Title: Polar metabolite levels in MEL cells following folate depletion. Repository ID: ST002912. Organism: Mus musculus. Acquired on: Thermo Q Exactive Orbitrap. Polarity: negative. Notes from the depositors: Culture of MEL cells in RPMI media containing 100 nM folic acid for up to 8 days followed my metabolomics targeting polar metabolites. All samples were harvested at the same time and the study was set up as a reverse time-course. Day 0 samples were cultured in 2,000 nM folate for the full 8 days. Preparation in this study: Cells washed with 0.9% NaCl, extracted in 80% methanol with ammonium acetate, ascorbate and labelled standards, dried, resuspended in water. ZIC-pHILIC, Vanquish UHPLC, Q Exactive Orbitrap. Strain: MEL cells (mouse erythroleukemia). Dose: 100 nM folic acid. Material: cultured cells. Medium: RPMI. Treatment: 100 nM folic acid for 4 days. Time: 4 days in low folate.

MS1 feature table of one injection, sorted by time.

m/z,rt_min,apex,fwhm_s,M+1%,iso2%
88.997,5.65,8.0e4,30,-,-
163.062,5.65,4.1e4,13,-,-
219.078,5.65,3.7e4,16,-,-
188.078,5.65,3.2e4,30,-,-
201.024,5.65,2.1e4,12,-,-
89.022,5.68,2.1e5,17,-,-
370.870,5.68,4.4e4,9,-,-
254.907,5.68,3.1e4,13,-,-
351.114,5.68,2.9e4,20,-,-
372.972,5.70,1.7e5,85,-,-
114.936,5.70,8.3e4,13,-,-
125.901,5.70,4.6e4,25,-,-
126.031,5.70,3.2e4,14,-,-
341.197,5.70,2.5e4,42,-,-
156.943,5.72,6.9e4,6,-,-
220.179,5.72,3.0e4,29,-,-
94.950,5.72,2.7e4,13,-,-
293.998,5.75,1.9e5,56,-,-
94.993,5.75,1.0e5,26,-,-
142.999,5.75,8.9e4,16,-,-
140.072,5.75,2.9e4,13,-,-
137.108,5.75,2.8e4,9,-,-
307.156,5.75,2.7e4,16,-,-
122.034,5.75,2.6e4,9,-,-
241.109,5.75,2.3e4,14,-,-
152.072,5.75,2.2e4,14,-,-
180.959,5.75,2.2e4,14,-,-
280.904,5.77,2.6e4,9,-,-
74.994,5.80,6.4e4,30,-,-
295.183,5.80,2.6e4,14,-,-
89.053,5.82,8.0e4,30,-,-
211.135,5.82,2.5e4,19,-,-
102.028,5.82,2.3e4,14,-,-
89.022,5.84,2.3e5,25,-,-
89.052,5.84,8.7e4,49,-,-
130.051,5.84,7.2e4,17,-,-
140.036,5.84,4.4e4,13,-,-
179.057,5.84,3.2e4,12,-,-
316.027,5.84,3.2e4,19,-,-
99.045,5.84,3.0e4,14,-,-
